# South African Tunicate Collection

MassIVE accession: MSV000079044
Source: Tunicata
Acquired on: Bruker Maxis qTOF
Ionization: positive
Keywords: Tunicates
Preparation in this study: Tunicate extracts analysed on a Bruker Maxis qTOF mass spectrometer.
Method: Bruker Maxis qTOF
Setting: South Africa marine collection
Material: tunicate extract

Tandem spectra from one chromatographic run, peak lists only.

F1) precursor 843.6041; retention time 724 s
259.1386 19
305.1515 31
323.1645 22
417.2733 30
435.2846 24
457.2680 19
559.3233 21
601.4170 31
630.4093 21
649.4750 40
650.4792 26
671.4728 54
731.4815 66
732.4838 35
733.4761 19
761.6067 84
762.5980 43
775.5324 45
777.5549 47
783.5899 169
784.5869 63
843.6055 999

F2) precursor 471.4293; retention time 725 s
221.1978 29
234.1720 49
235.1851 59
247.1811 27
249.1982 78
316.2806 29
331.3175 44
373.3457 43
385.3533 41
469.3717 25
469.4135 24
471.4304 999

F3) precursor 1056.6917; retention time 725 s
217.1181 34
352.1856 30
370.2030 47
380.1829 29
398.1982 44
408.1744 47
416.2029 82
426.1879 66
444.2019 110
445.2014 67
454.2451 34
462.2125 54
501.2711 30
518.2795 50
679.4374 38
824.5121 41
884.5609 66
996.6740 101
997.6721 114
998.6943 59
1053.7141 41
1056.6954 999

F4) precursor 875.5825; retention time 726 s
259.0979 112
277.1096 89
287.0929 66
305.1035 200
306.1085 52
323.1145 446
324.1156 62
362.1624 55
374.1956 58
420.2034 100
703.4422 71
704.4493 53
760.4948 59
763.4590 50
812.6012 105
813.6071 66
815.5626 178
816.5682 108
871.6097 61
872.6224 720
873.6265 449
875.5877 999

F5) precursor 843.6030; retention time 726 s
277.1509 39
305.1514 42
323.1631 30
418.2581 26
453.3010 29
497.3313 36
517.2906 31
601.4183 36
602.4290 31
629.4249 26
649.4767 28
671.4688 39
672.4601 27
731.4804 95
733.4808 31
761.6051 41
762.6044 66
775.5397 26
783.5929 136
784.5903 61
785.6191 30
843.6069 999

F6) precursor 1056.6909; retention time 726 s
354.2147 25
380.1872 42
382.2094 27
398.1928 48
416.2043 77
417.1862 21
417.2104 33
426.1932 117
444.2068 112
445.2005 51
462.2083 44
519.2833 23
592.3804 24
826.5339 28
885.5634 29
944.5813 20
982.6653 21
996.6743 129
997.6761 80
998.6548 20
999.6994 30
1056.6967 999

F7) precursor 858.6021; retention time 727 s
237.1142 169
247.0974 152
269.0857 121
275.0899 278
279.1590 119
287.0926 155
291.0819 151
293.1059 289
293.1759 198
305.1057 164
309.1011 161
311.1138 419
335.2206 171
351.1051 131
421.2555 113
425.1943 121
689.4232 147
801.5488 293
803.5555 166
855.6046 116
856.6221 200
858.6079 999

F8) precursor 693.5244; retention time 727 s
193.0895 31
267.0820 21
285.0934 27
311.3015 19
369.2214 20
411.2782 71
525.5127 18
652.4894 33
689.5129 23
690.5067 32
690.5734 51
691.4724 31
691.5229 31
691.5811 26
691.6409 20
693.5281 999

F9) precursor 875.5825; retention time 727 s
231.1066 52
259.0988 67
277.1099 50
287.0942 59
305.1036 140
323.1139 343
324.1177 72
362.1600 46
374.1968 35
501.3181 34
703.4389 61
704.4518 39
760.4921 45
763.4628 45
812.5986 84
813.6005 43
815.5690 146
816.5665 66
871.6074 47
872.6230 648
873.6282 457
875.5884 999

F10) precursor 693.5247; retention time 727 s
211.0573 16
267.0833 12
285.1091 10
286.1017 11
313.2034 10
341.1642 10
353.2301 23
354.2264 15
411.2716 62
411.3314 20
412.2778 19
420.2848 10
427.7001 18
525.5582 16
651.4883 28
663.5352 16
689.4883 29
689.5699 10
690.5120 34
691.5257 17
693.5289 999

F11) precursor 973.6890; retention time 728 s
185.1288 71
223.1171 71
326.1706 85
333.1020 92
351.1093 157
352.1222 117
354.1680 90
372.1809 78
382.1602 118
400.1805 149
418.1890 170
419.1919 73
798.5079 74
859.5439 86
861.5865 73
910.6423 126
911.6602 76
913.6717 73
914.6415 111
970.6594 999
971.6782 678
973.6942 868

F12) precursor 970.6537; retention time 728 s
333.1060 83
344.1929 85
351.1071 111
354.1715 66
360.4180 61
372.1884 78
400.1798 142
401.1743 60
418.1884 321
489.3011 79
492.2573 74
798.4998 111
800.5161 69
802.5504 117
850.6277 68
851.6144 64
910.6342 159
911.6484 63
913.6709 125
914.6841 114
968.7021 88
970.6627 999

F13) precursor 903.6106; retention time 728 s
332.1503 66
349.1727 67
521.2994 65
550.2615 67
589.4409 40
733.4979 42
791.5017 142
792.5002 78
899.6215 70
900.2672 60
900.6992 76
901.6275 97
903.6160 999

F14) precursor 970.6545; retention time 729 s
305.1704 34
308.1602 29
323.1121 22
326.1777 26
351.1056 43
354.1670 53
372.1841 66
400.1770 39
418.1862 180
419.1939 74
436.2112 30
492.2659 29
798.5101 27
801.5383 29
854.5814 24
859.5300 27
910.6378 68
911.6606 56
912.6697 23
967.7083 35
968.7145 47
970.6614 999

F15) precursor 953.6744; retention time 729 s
102.1274 122
234.1557 158
314.1730 226
322.2121 124
340.1573 154
378.1808 152
386.1492 134
388.1742 192
389.2579 144
406.1931 206
421.2557 178
443.2183 214
477.3211 314
505.3757 122
572.3943 336
614.4394 186
789.5571 126
896.6163 126
897.6248 168
898.6432 218
951.7067 122
953.6819 999

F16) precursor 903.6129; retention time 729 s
62.0850 64
159.1229 63
215.1013 64
494.1960 41
522.2715 62
773.4778 62
791.4963 76
792.5055 57
899.6185 45
899.6943 93
900.5911 63
901.6003 48
903.6187 999

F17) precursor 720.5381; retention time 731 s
242.1205 53
260.1284 55
278.1375 159
279.1411 43
280.1508 34
324.1454 198
384.1663 41
390.2664 80
392.2799 41
410.2911 34
436.2719 112
452.3040 60
453.3070 46
454.2808 100
496.2917 361
497.2932 66
498.2939 49
548.3932 78
566.4003 36
608.4157 311
609.4185 105
720.5412 999

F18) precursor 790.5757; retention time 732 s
184.0732 43
217.1093 31
323.1098 60
348.1841 40
376.1789 47
436.2725 49
464.2580 33
465.2411 34
509.3111 37
548.3177 31
548.3925 58
549.3973 37
617.3991 32
677.4209 54
678.4540 94
679.4558 57
786.5548 101
787.0562 91
787.5579 42
787.5984 51
788.5944 39
790.5801 999

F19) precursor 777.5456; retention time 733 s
173.1505 53
181.0887 58
184.0756 88
193.0839 54
219.0635 66
221.0809 257
223.0976 71
247.0607 73
249.0751 195
265.0705 239
267.0868 384
268.0894 52
285.0988 128
551.2908 55
604.4078 52
605.3921 55
663.4081 186
664.4028 85
665.4194 179
715.5063 58
775.5325 696
777.5450 999

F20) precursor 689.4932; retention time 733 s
207.1037 52
235.1046 38
235.1667 51
353.1207 38
353.2314 45
391.1699 38
403.2468 38
409.3597 47
465.2448 227
466.2503 96
516.2423 62
518.3544 60
577.3715 317
578.3691 120
579.3737 69
674.4732 54
685.4363 38
686.5642 103
686.9971 43
687.5135 149
687.6389 44
689.4958 999

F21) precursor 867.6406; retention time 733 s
236.1832 117
287.0955 147
298.1429 117
305.1046 216
316.1508 186
323.1130 169
334.1602 213
335.2207 109
360.1444 186
362.1589 419
380.1673 153
486.3526 269
489.3251 115
520.3710 162
617.4035 135
700.4829 205
760.4905 215
810.5823 293
812.6004 545
813.5933 192
865.6293 999
867.6406 582

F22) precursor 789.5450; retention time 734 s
184.0733 32
235.0963 49
279.0881 98
505.2741 32
548.3929 43
549.3947 34
562.3386 41
565.3000 68
576.3807 28
617.4013 48
674.4651 83
676.4623 29
677.4239 202
678.4445 138
679.4492 47
729.5263 53
785.5633 40
786.0475 67
786.5831 270
787.0553 38
787.5865 187
789.5491 999

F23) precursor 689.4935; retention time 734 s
205.1611 15
230.2097 18
253.1111 19
279.0494 14
353.1223 13
391.1677 16
403.2423 24
426.2815 20
447.2371 31
449.2493 14
465.2474 140
466.2523 17
467.2526 27
503.2935 14
533.3707 18
577.3691 220
578.3810 58
579.3818 40
685.6024 14
687.5181 167
687.6756 17
689.4976 999

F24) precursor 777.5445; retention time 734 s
103.9340 79
177.0921 78
184.0752 138
193.0865 90
221.0807 240
223.1009 85
239.0925 101
247.0591 118
249.0779 412
265.0724 174
267.0829 344
268.0903 98
285.1018 163
287.1589 88
335.2212 122
493.2755 83
551.2844 99
715.4974 127
718.5390 80
773.5775 115
775.5339 676
777.5480 999

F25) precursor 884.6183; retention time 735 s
181.0436 53
271.8064 54
283.1407 70
284.1716 77
302.1742 78
312.1639 65
318.1796 84
374.1581 124
392.1557 57
474.2468 70
489.2625 62
557.2852 54
712.4715 80
713.5018 68
772.5037 55
777.5527 66
824.5969 194
880.6155 65
881.6163 113
882.6374 78
882.6949 84
884.6234 999

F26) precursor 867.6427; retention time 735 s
256.1335 159
270.1466 178
288.1630 163
290.1703 155
323.1125 311
342.1544 234
360.1478 472
362.1613 721
363.1689 377
486.3543 236
487.3095 157
678.4900 252
698.4561 260
700.4908 174
760.5092 329
810.5844 301
811.5876 192
812.6008 490
813.5966 192
864.5789 163
865.6411 999
867.6447 767

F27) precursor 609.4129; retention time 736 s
278.2844 36
370.2131 26
400.4074 27
441.2263 35
443.2391 28
455.3949 33
459.3742 19
479.2661 21
551.4880 20
562.4573 26
567.5243 24
572.4934 20
589.5137 24
591.5267 19
593.5178 35
595.5203 24
606.0653 26
606.3776 20
606.4206 37
607.4285 38
607.5161 63
609.4171 999

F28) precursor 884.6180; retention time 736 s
207.1374 32
256.1712 39
302.1755 47
317.1753 59
328.1553 112
356.1482 40
374.1591 110
375.1624 50
392.1732 59
443.2593 31
498.1760 36
601.3797 34
712.4761 67
713.4681 47
772.5016 32
773.4937 32
774.4942 41
824.6040 68
825.6049 82
880.6234 32
882.6520 33
884.6231 999

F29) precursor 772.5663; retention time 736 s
151.0738 78
166.0967 90
207.1328 59
220.0705 68
237.1042 61
243.1883 57
265.0862 56
267.0886 73
267.1598 70
280.0883 64
335.2180 98
353.1517 74
391.2824 642
392.2834 227
393.2875 83
424.2709 91
481.3330 62
519.3716 168
605.3948 61
663.4114 61
665.4329 61
772.5715 999

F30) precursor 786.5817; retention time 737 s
189.0902 70
207.1019 177
217.0878 84
235.0973 263
251.0919 119
261.0773 122
279.0873 700
280.0926 141
297.0974 238
353.1619 119
505.2752 150
565.2998 96
617.3999 298
618.4052 85
674.4599 155
675.4639 72
677.4224 552
678.4308 137
729.5266 419
730.5306 179
784.5706 145
786.5844 999

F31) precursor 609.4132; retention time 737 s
157.1028 45
316.2891 46
369.2073 34
463.4120 49
470.4037 45
479.4073 34
490.4250 35
557.4828 34
575.5238 41
577.5469 49
589.4911 61
591.5144 61
593.5394 83
606.4254 61
606.4803 45
607.4258 37
607.5192 56
609.4169 999

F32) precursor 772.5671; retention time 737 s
166.0945 77
179.1066 63
194.1234 80
207.1383 94
222.1615 99
236.1054 49
279.0901 96
279.1594 56
293.1707 50
294.1400 53
335.2208 351
336.2244 98
337.2420 53
354.1658 59
391.2813 598
392.2854 251
424.2708 63
465.2868 53
519.3668 128
575.4209 55
768.5723 66
772.5682 999

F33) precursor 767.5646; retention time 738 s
161.0980 158
189.0910 202
207.1023 287
207.1363 150
217.0891 192
233.0809 161
235.0987 413
236.1035 136
251.0913 193
279.0876 847
280.0902 269
294.1349 144
297.0966 503
335.2196 311
336.1411 177
353.1592 999
354.1626 185
391.2778 352
409.2238 261
424.2680 164
465.2843 139
595.4247 261

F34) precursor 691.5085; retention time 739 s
355.1277 26
393.1923 22
465.2452 63
466.2460 40
467.2592 75
468.2642 29
577.3669 84
578.3707 31
579.3853 193
580.3890 64
581.3959 22
689.4955 449
689.6345 19
691.5094 999

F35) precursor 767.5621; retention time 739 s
161.0974 130
187.0760 147
189.0923 156
205.0833 144
207.1002 358
217.0876 195
233.0819 172
235.0988 535
246.1525 142
251.0920 243
261.0780 136
279.0881 999
280.0910 166
297.0994 575
335.2188 261
353.1601 756
354.1639 297
391.2833 170
409.2227 189
465.2839 370
483.2924 157
595.4203 376

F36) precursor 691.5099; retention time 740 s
353.1210 12
370.2968 10
393.1916 11
449.2467 24
450.2536 10
465.2492 31
466.2526 12
467.2619 47
468.2581 11
469.2686 12
519.0166 10
521.3134 10
523.3232 17
559.4669 13
577.3682 40
578.3776 19
579.3864 188
580.3900 71
581.3883 22
635.4528 12
689.4976 197
691.5128 999

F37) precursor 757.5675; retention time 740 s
133.1103 35
209.1513 35
308.2661 38
312.2982 39
319.1243 39
335.1200 35
431.2570 62
432.2424 124
433.2422 40
515.3787 133
516.3168 41
516.3861 47
533.3212 39
543.3866 42
544.3518 65
645.4419 115
646.4445 126
647.4498 36
656.4981 42
691.5111 60
753.5688 70
757.5701 999

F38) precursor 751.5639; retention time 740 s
156.0741 37
278.1411 41
317.1476 23
322.1298 26
340.1458 27
396.1977 24
411.2788 33
469.3133 37
508.3256 68
515.3880 25
564.3873 41
709.3745 25
709.5151 39
710.3860 31
711.3819 24
729.7250 29
748.5624 28
748.6437 32
749.5335 69
749.6832 28
751.5704 999

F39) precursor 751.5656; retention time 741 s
143.0885 19
221.0459 15
431.2488 16
432.2496 25
469.3105 49
470.3125 27
508.3224 29
645.4390 36
709.3911 23
710.3812 34
747.6053 40
749.5409 26
751.5677 999

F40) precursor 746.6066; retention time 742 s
279.0769 188
323.2915 339
411.2631 222
448.3874 167
469.3217 385
595.5551 272
636.4526 355
709.3749 999
743.5859 242
746.6086 761

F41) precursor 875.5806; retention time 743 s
221.0816 210
245.0833 159
246.0876 74
259.0964 267
277.1071 81
287.0909 436
288.0854 67
305.1018 551
306.1062 100
323.1140 834
324.1163 109
362.1607 69
374.1649 116
379.1736 124
397.1841 61
795.6154 59
812.5986 52
815.5640 119
816.5729 83
872.6217 158
873.6307 78
875.5839 999

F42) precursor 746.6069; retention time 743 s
157.1221 131
221.0457 150
323.2930 126
324.3021 104
469.3160 415
471.4736 180
491.3619 169
520.2795 109
578.5329 123
710.3725 172
730.5874 112
744.5259 194
746.6064 999

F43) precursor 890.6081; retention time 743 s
122.0953 383
124.0885 85
211.0766 81
261.1030 91
272.2059 86
301.1076 101
319.1140 104
337.1252 88
338.1345 97
354.2698 105
374.1547 109
376.1696 77
596.4128 97
769.5626 91
826.5907 100
829.5699 88
830.5907 83
886.6250 999
887.6286 409
888.6117 140
888.6619 119
890.6059 460

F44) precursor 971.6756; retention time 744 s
326.1871 96
351.1099 154
354.1757 173
372.1816 164
390.1939 84
400.1768 180
418.1871 163
419.1914 121
436.1933 91
489.3066 91
530.3051 87
545.3497 99
799.5633 99
800.5203 94
859.5774 137
860.5499 87
910.5165 83
911.6590 139
912.6590 94
913.6612 150
968.7073 111
971.6797 999

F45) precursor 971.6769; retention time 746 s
123.1199 82
202.1333 85
326.1715 138
333.0957 97
336.1609 80
344.1879 153
354.1718 200
372.1834 191
400.1753 330
418.1911 364
419.1904 125
420.1899 85
449.2059 107
545.3672 93
647.4174 87
798.5168 88
910.6531 89
911.6691 168
912.6862 154
913.6777 126
916.6508 102
971.6766 999

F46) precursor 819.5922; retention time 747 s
146.1313 89
147.1205 68
262.1414 64
324.1456 56
392.2885 79
393.2894 79
436.2896 58
438.3306 73
464.2647 86
550.4028 93
690.4652 85
705.4629 66
706.5244 148
707.4699 142
707.5317 102
815.0625 95
815.5198 60
815.5731 339
816.0658 162
816.6033 202
817.5687 290
819.5953 999

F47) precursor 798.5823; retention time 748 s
223.0939 25
271.2060 21
277.0738 20
295.0793 22
313.0924 21
317.1736 19
417.2309 27
425.2250 20
444.1980 22
486.3622 21
529.3646 17
574.3286 59
575.3340 23
594.4231 20
649.1844 20
686.4598 173
687.4621 88
688.4573 46
742.8179 19
795.5909 169
796.5935 103
798.5828 999

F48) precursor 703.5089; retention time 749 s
69.0920 96
179.1128 79
195.7928 79
233.0831 125
251.0938 73
261.0820 108
279.1930 108
297.1004 161
353.1549 137
477.3126 81
479.2634 96
483.3012 108
519.3638 103
531.8848 88
533.3795 80
591.3824 240
594.3940 89
595.4273 108
637.4767 108
700.5550 130
701.5616 785
703.5123 999

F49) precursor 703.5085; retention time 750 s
153.0917 32
233.0845 22
251.0959 36
261.1786 21
279.0885 34
297.0991 31
333.2179 23
353.1666 21
391.2756 32
431.2220 23
461.2530 42
479.2626 136
480.2658 61
533.3774 30
535.3241 22
591.3837 235
592.3829 90
593.3942 48
645.5031 60
700.5350 62
701.5768 121
703.5103 999

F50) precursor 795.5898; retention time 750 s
150.0962 120
184.0727 155
256.1312 100
274.1419 101
279.0878 183
280.0836 142
281.0913 95
302.1382 107
303.1365 95
417.2429 115
422.2166 149
478.2863 96
500.2499 120
574.3344 589
575.3409 116
686.4583 999
687.4617 495
688.4709 125
791.5615 619
792.5684 276
793.5647 259
795.5958 368

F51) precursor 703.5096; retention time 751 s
367.1381 16
461.2509 21
462.2634 12
479.2627 136
480.2661 25
591.3888 274
592.3915 109
593.3953 21
701.5678 21
703.5146 999

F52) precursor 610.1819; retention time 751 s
147.0644 137
149.0437 194
221.0844 250
222.0860 93
239.0934 118
266.9969 256
281.0535 149
285.0107 242
286.0106 191
299.0618 300
300.0620 142
344.9746 97
355.0709 999
356.0695 268
357.0689 209
358.0722 102
400.9834 194
577.1296 112
577.5418 162
578.1260 111
593.5424 222
610.1858 827

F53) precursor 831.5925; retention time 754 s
150.1339 87
151.1209 52
236.1765 59
607.3438 76
719.4689 241
720.4686 118
828.5999 46
829.6548 54
831.5918 999

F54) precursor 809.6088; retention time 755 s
114.0932 40
128.1064 73
130.1591 225
131.1596 42
184.0685 44
217.0791 49
219.0692 74
261.0774 60
267.0652 42
289.0683 40
307.1102 42
325.0918 58
351.2696 41
519.3649 54
527.3476 47
591.3854 38
703.5106 165
704.5125 184
805.5347 51
806.5649 40
807.6373 49
809.6082 999

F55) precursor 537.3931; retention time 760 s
537.3988 999

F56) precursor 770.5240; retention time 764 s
108.0817 999
109.0793 126
313.2915 69
495.2674 51
552.3333 49
607.3819 51
663.4568 80
725.4725 55
727.3778 74
767.5689 46
770.5274 67

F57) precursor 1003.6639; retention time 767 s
313.1071 81
331.1171 62
333.1333 80
337.1071 107
359.1086 74
377.1211 232
378.1242 131
395.1408 73
405.1817 84
416.1704 62
433.1903 67
451.1932 69
831.5142 68
883.6259 58
891.5198 60
943.6502 142
944.6437 116
945.6373 84
1000.6933 326
1000.7957 65
1001.7217 288
1003.6633 999

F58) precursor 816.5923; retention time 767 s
127.1523 78
150.1243 162
151.1219 69
152.1223 89
153.1359 62
158.0983 122
181.1159 73
260.0972 89
280.1513 62
438.2843 54
604.4517 304
605.4530 69
663.5300 120
704.4711 113
705.4554 84
706.4940 52
813.6121 93
814.5586 63
816.5955 999

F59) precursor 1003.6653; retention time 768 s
303.1195 59
313.0976 65
331.1129 93
333.1338 65
335.1114 64
359.1165 124
377.1216 301
378.1235 92
379.1325 68
395.1315 92
405.1862 66
433.1870 54
451.1959 82
884.6281 56
940.6762 55
943.6487 184
944.6483 124
945.6576 70
946.6670 76
1000.6990 322
1001.7057 191
1003.6614 999

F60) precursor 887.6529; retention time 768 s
227.1527 56
528.4025 64
643.4738 173
644.4744 84
671.4559 46
773.5225 76
775.5327 68
830.5961 84
853.5815 49
884.4033 71
884.6415 106
885.1625 51
885.6454 999
887.6544 752
